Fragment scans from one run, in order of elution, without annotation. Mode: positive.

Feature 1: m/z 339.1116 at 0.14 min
105.0330 1195, 163.0758 917, 258.9638 835, 269.9196 371, 290.8969 508, 291.8983 419, 294.9150 382, 299.9055 746, 308.9113 1281, 314.9252 356, 337.1063 10000

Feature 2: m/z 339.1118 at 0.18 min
105.0327 1138, 163.0768 489, 258.9594 481, 270.9228 365, 276.9729 343, 290.8997 864, 296.9163 397, 299.9035 700, 308.9072 1185, 314.9275 390, 337.1059 10000

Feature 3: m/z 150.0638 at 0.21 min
77.0395 2474, 95.0491 2725, 99.0041 707, 105.0363 10000, 106.0375 735, 107.0382 561

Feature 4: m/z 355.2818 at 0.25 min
90.9765 970, 158.9622 611, 200.9275 1318, 218.9380 1586, 220.9394 859, 222.9088 9780, 223.9080 689, 224.9048 579, 240.9191 10000, 241.9191 1190, 242.9168 680, 262.8999 395, 278.9038 409, 280.9091 538, 320.8613 1154, 338.8696 427, 355.2828 1503

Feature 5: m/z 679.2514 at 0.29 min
337.1056 5425, 338.1104 980, 365.1372 10000, 366.1414 2729, 367.1441 421

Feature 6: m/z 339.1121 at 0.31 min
105.0327 865, 163.0773 647, 197.0128 414, 198.9995 385, 230.9344 371, 252.9348 480, 254.8758 361, 258.9617 1294, 269.9239 870, 270.9260 404, 272.8920 385, 276.9739 666, 290.9026 737, 299.9037 499, 308.9076 1198, 310.9085 404, 326.9190 381, 337.1061 10000

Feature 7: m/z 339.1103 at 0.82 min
105.0324 699, 163.0739 684, 197.0111 326, 215.0233 395, 233.9694 326, 258.9627 1072, 272.8914 307, 290.9003 666, 295.9118 326, 297.9180 304, 299.9024 516, 308.9095 1086, 337.0340 285, 337.1055 10000, 339.1110 296

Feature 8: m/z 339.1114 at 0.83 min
105.0328 965, 163.0769 803, 233.9661 481, 258.9650 1340, 269.9207 354, 270.9244 572, 290.8955 558, 295.9225 530, 299.9077 354, 308.9078 1119, 310.8924 347, 313.9238 270, 329.8870 456, 337.1060 10000, 339.1066 712

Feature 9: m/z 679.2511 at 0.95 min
337.1050 7227, 338.1124 1940, 365.1368 10000, 366.1402 2416, 367.1439 423

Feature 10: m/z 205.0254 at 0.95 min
84.9588 3933, 98.9861 2126, 102.9715 1377, 105.0346 1448, 116.9994 1005, 120.9815 535, 135.0076 920, 144.9912 568, 147.0747 496, 148.0750 1344, 153.0196 992, 156.9762 1506, 163.0054 1102, 174.9855 4658, 176.1074 10000, 177.1105 1259, 178.9998 1070, 181.0137 587, 182.9922 568, 184.9686 1578, 197.0117 2472, 200.9476 750

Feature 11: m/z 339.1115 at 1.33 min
105.0345 1969, 163.0743 987, 198.9964 570, 233.9732 395, 252.9145 540, 258.9600 1096, 269.9170 403, 290.9038 768, 299.9013 478, 308.9089 864, 314.9248 439, 337.1053 10000, 339.1131 965

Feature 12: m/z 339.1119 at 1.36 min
105.0352 997, 163.0770 1030, 215.0249 375, 233.9712 309, 258.9621 839, 268.9138 287, 276.9822 331, 290.9002 585, 292.8934 368, 296.9153 309, 299.9058 383, 308.9054 563, 314.9250 372, 337.1061 10000, 339.1108 353

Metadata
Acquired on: impact
Method: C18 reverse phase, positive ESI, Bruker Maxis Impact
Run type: standard
Extract: methanol-water (1:1)
Title: SEED Grants - - Fecal
Keywords: GNPS, SEED Grants, Metabolomics, Fecal
Accession: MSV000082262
